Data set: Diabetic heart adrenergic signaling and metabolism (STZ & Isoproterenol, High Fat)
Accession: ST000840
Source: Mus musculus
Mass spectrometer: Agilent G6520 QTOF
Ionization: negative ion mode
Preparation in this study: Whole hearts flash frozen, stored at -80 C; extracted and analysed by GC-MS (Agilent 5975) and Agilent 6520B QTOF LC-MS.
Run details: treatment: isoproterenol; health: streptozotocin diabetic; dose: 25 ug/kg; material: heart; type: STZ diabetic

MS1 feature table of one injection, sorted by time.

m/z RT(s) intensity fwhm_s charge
521.099 142 1.6e3 5 -
775.532 142 8.1e2 17 -
375.318 142 8.0e2 4 -
1171.617 143 4.1e3 4 1
303.226 143 3.4e3 6 -
331.259 143 3.2e3 8 1
285.093 143 3.1e3 15 1
271.093 143 2.9e3 11 -
305.241 143 2.8e3 12 -
465.118 143 2.2e3 10 -
309.213 143 1.7e3 4 -
648.614 143 1.6e3 4 -
727.535 143 1.5e3 11 -
407.151 143 1.1e3 13 -
621.582 143 9.4e2 6 -
818.579 143 9.2e2 12 -
150.000 143 7.8e2 8 -
483.239 144 4.1e3 6 -
542.315 144 3.7e3 7 -
1048.545 144 3.6e3 4 -
1149.681 144 3.3e3 5 1
495.213 144 3.3e3 11 -
1193.654 144 2.9e3 4 -
1062.564 144 2.8e3 4 -
1000.548 144 2.6e3 4 1
511.204 144 2.3e3 6 -
574.307 144 2.2e3 6 -
551.298 144 2.0e3 5 -
1075.637 144 1.9e3 6 1
1124.635 144 1.8e3 5 -
1014.560 144 1.8e3 4 -
1002.562 144 1.8e3 5 -
1074.624 144 1.5e3 7 -
489.228 144 1.5e3 5 -
564.330 144 1.4e3 5 -
1016.569 144 1.2e3 5 -
299.251 144 1.1e3 6 -
242.074 144 1.1e3 6 -
990.562 145 3.8e3 5 1
518.310 145 3.1e3 7 -
550.303 145 3.0e3 5 -
461.260 145 2.8e3 7 1
576.315 145 2.5e3 6 -
1018.590 145 2.4e3 6 1
952.547 145 2.0e3 6 1
493.200 145 1.5e3 9 -
297.239 145 1.4e3 5 -
271.220 145 1.3e3 6 -
145.010 145 1.2e3 7 -
289.056 145 1.2e3 9 -
636.336 145 1.1e3 6 -
419.249 145 1.0e3 6 -
146.024 145 1.0e3 94 -
966.563 145 9.7e2 5 -
455.208 145 9.5e2 5 -
507.316 146 3.4e3 8 -
479.290 146 2.6e3 8 -
928.548 146 2.6e3 6 1
1051.626 146 2.5e3 7 1
492.299 146 2.4e3 8 -
918.563 146 2.3e3 7 1
224.064 146 2.1e3 7 -
423.242 146 1.8e3 5 -
1105.712 146 1.7e3 6 1
125.031 146 1.6e3 9 -
491.222 146 1.5e3 10 -
614.307 146 1.5e3 5 -
520.325 146 1.4e3 9 -
942.565 146 1.3e3 6 1
608.369 146 1.3e3 5 -
78.958 146 8.8e2 6 -
960.610 147 3.9e3 5 1
946.594 147 3.8e3 6 1
180.015 147 3.5e3 8 -
1025.613 147 3.5e3 4 1
496.271 147 3.2e3 7 -
468.239 147 3.1e3 8 -
570.334 147 3.0e3 8 -
356.096 147 3.0e3 9 -
332.051 147 2.9e3 10 -
256.229 147 2.5e3 17 -
596.373 147 2.4e3 12 -
544.309 147 2.3e3 11 -
930.559 147 2.1e3 6 1
124.998 147 2.1e3 7 -
958.592 147 1.8e3 6 1
516.294 147 1.6e3 10 -
957.578 147 1.6e3 6 -
954.562 147 1.2e3 7 -
583.580 147 1.2e3 6 -
618.328 148 3.8e3 6 -
1081.671 148 3.4e3 7 1
296.075 148 3.1e3 7 -
241.077 148 2.7e3 10 -
467.187 148 2.5e3 8 -
974.623 148 1.7e3 5 -
485.255 148 1.4e3 9 -
546.301 148 1.1e3 9 -
497.230 148 1.1e3 9 -
334.050 148 1.1e3 15 -
451.270 148 1.0e3 6 -
607.346 148 8.8e2 5 -
242.078 148 8.7e2 9 -
1111.605 148 8.2e2 5 -
545.302 148 7.8e2 10 -
431.210 149 3.5e3 9 -
465.282 149 2.1e3 8 -
634.369 149 1.6e3 7 1
616.285 150 2.4e3 5 -
521.233 150 1.5e3 8 -
213.131 150 1.2e3 7 -
215.159 150 1.2e3 8 -
894.923 150 8.2e2 16 -
944.924 150 7.8e2 15 -
794.934 151 1.1e3 8 -
711.928 151 9.5e2 16 -
794.547 152 2.5e3 41 -
694.941 152 7.8e2 7 -
187.128 153 8.8e2 7 -
289.134 154 9.7e2 15 -
851.478 154 9.1e2 7 -
263.039 155 1.2e3 15 -
872.561 155 1.1e3 27 1
265.032 155 8.6e2 16 -
258.917 156 1.2e3 11 -
380.967 156 1.0e3 16 -
116.960 156 1.0e3 32 -
430.964 157 8.7e2 13 -
552.291 157 7.8e2 9 -
168.061 158 1.3e3 9 -
711.925 158 9.1e2 87 -
849.483 159 2.1e3 26 -
154.943 159 1.7e3 59 -
248.967 159 1.4e3 26 -
258.068 159 1.2e3 17 -
602.297 160 1.7e3 9 -
816.534 161 1.6e3 26 -
324.041 162 2.1e3 27 -
112.048 163 2.8e3 31 -
172.953 163 2.5e3 55 -
258.914 163 1.3e3 26 -
896.606 163 9.2e2 56 -
850.480 164 2.1e3 23 -
288.065 164 1.4e3 19 -
848.484 165 3.9e3 84 -
283.102 165 1.2e3 5 -
698.503 165 9.8e2 49 -
817.582 165 8.6e2 18 -
200.051 165 7.9e2 26 -
285.094 166 1.7e3 14 -
289.058 166 1.4e3 12 -
269.047 166 9.8e2 13 -
136.932 166 8.1e2 40 -
141.013 167 1.2e3 72 -
1112.955 167 8.5e2 7 -
851.485 168 9.3e2 28 -
247.038 169 1.1e3 19 -
303.062 171 3.0e3 25 -
107.034 171 1.1e3 26 -
406.149 172 2.7e3 82 -
244.060 172 1.7e3 30 -
554.324 172 1.2e3 9 -
258.070 172 1.2e3 12 -
604.206 172 1.0e3 14 -
529.294 172 9.9e2 9 -
620.585 172 8.7e2 31 -
599.217 173 2.8e3 40 -
642.181 173 1.5e3 14 -
241.208 173 8.0e2 24 -
546.248 174 3.6e3 12 1
598.198 174 2.9e3 14 -
646.597 174 1.0e3 59 -
134.147 174 8.0e2 32 -
1071.522 175 3.6e3 9 1
600.210 175 2.3e3 12 -
329.242 175 1.7e3 9 -
110.023 175 1.3e3 19 -
656.154 175 8.4e2 12 -
528.293 176 2.4e3 13 -
640.182 176 2.2e3 14 1
578.240 176 1.8e3 11 -
606.267 176 1.5e3 7 -
1047.527 176 1.0e3 7 1
265.117 176 7.8e2 16 -
303.226 177 3.4e3 12 1
558.226 177 3.2e3 13 1
1025.539 177 2.6e3 9 1
196.033 177 2.6e3 20 -
391.279 177 1.2e3 34 -
214.042 177 1.1e3 12 -
248.966 177 1.0e3 12 -
430.963 177 8.0e2 10 -
479.172 178 2.4e3 16 -
303.062 178 2.2e3 10 -
351.214 178 1.6e3 9 -
481.174 178 1.1e3 7 -
1001.540 178 1.0e3 9 1
140.009 178 9.7e2 16 -
498.251 179 2.1e3 13 -
395.242 179 1.6e3 9 -
